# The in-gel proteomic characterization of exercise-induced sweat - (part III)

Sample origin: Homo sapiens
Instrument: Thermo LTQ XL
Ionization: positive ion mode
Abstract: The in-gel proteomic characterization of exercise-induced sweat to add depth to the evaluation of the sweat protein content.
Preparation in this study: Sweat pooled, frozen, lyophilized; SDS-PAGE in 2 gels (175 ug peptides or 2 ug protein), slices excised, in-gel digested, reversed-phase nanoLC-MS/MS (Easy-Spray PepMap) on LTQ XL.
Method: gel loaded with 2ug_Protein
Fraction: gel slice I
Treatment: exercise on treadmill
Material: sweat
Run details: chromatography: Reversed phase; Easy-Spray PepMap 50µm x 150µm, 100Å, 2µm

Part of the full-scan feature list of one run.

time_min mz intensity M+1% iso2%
20.91 531.091 5.8e4 - -
20.91 588.507 5.4e4 - -
20.91 588.757 4.5e4 - -
20.91 970.463 4.0e4 - -
20.91 502.968 3.9e4 - -
20.91 782.340 3.8e4 182 -
20.91 1097.439 2.1e4 - -
20.91 460.037 2.0e4 - -
20.91 826.694 1.9e4 - -
20.91 495.950 1.7e4 - -
20.91 616.961 1.7e4 - -
20.91 626.915 1.0e4 - -
21.04 956.465 5.9e4 63 -
21.04 383.006 5.7e4 - -
21.04 965.465 3.9e4 86 -
21.04 1129.022 3.6e4 43 59
21.04 500.997 3.1e4 - -
21.04 508.985 3.0e4 - -
21.04 642.334 2.7e4 - -
21.04 595.981 1.7e4 - -
21.04 518.221 1.3e4 - -
21.16 907.059 5.9e4 - -
21.16 485.069 4.6e4 - -
21.16 439.048 3.8e4 - -
21.16 588.113 3.3e4 - -
21.16 579.014 3.2e4 - -
21.16 461.029 3.1e4 - -
21.16 427.005 3.0e4 - -
21.16 506.047 2.9e4 - -
21.16 488.979 2.5e4 - -
21.16 478.079 2.4e4 - -
21.16 1051.006 2.2e4 - -
21.16 983.043 1.9e4 - -
21.16 481.016 1.7e4 - -
21.16 532.935 1.7e4 - -
21.16 502.994 1.4e4 - -
21.26 486.061 5.2e4 39 -
21.26 879.086 4.7e4 - -
21.26 542.257 4.6e4 - -
21.26 999.066 3.4e4 - -
21.26 567.274 2.8e4 - -
21.26 1034.074 2.0e4 - -
21.26 1017.002 1.8e4 - -
21.26 425.201 1.7e4 - -
21.36 909.028 5.5e4 - -
21.36 444.073 4.6e4 - -
21.36 943.976 2.9e4 - -
21.36 911.025 2.8e4 - -
21.36 925.015 2.5e4 - -
21.36 480.969 2.1e4 - -
21.36 943.001 1.8e4 245 -
21.46 921.048 4.7e4 - -
21.46 1096.435 4.1e4 - -
21.46 1153.361 3.4e4 - -
21.46 471.971 2.4e4 - -
21.46 999.008 2.3e4 - -
21.46 614.023 1.9e4 - -
21.46 478.973 1.8e4 - -
21.46 475.121 1.5e4 - -
21.59 977.066 5.7e4 - -
21.59 939.085 4.1e4 - -
21.59 557.020 3.4e4 - -
21.59 509.946 3.3e4 - -
21.59 1381.114 2.6e4 - -
21.59 889.022 2.6e4 - -
21.59 885.132 2.6e4 - -
21.59 899.052 2.5e4 - -
21.59 1361.085 2.5e4 - -
21.71 464.974 6.0e4 - -
21.71 1319.212 5.3e4 58 68
21.71 929.036 3.4e4 - -
21.71 516.003 2.6e4 - -
21.71 901.020 2.6e4 - -
21.71 1295.182 2.4e4 - -
21.71 900.160 2.3e4 - -
21.71 694.286 2.0e4 - -
21.71 710.129 1.9e4 - -
21.83 905.022 4.6e4 - -
21.83 874.128 4.1e4 - -
21.83 1335.183 3.9e4 - -
21.83 791.125 3.8e4 - -
21.83 1353.052 3.7e4 - -
21.83 937.984 3.3e4 - -
21.83 898.027 2.8e4 - -
21.83 1376.153 2.8e4 - -
21.83 910.031 2.4e4 - -
21.83 1352.052 2.4e4 - -
21.83 883.058 2.1e4 - -
21.83 929.158 1.7e4 - -
21.95 1308.125 5.5e4 - -
21.95 1751.241 4.9e4 - -
21.95 1359.125 4.9e4 - -
21.95 926.099 4.0e4 - -
21.95 1755.232 3.9e4 - -
21.95 566.131 3.5e4 - -
21.95 1361.131 3.2e4 - -
21.95 1340.089 3.2e4 - -
21.95 1364.094 3.2e4 - -
21.95 877.106 3.1e4 - -
21.95 1327.079 2.9e4 91 -
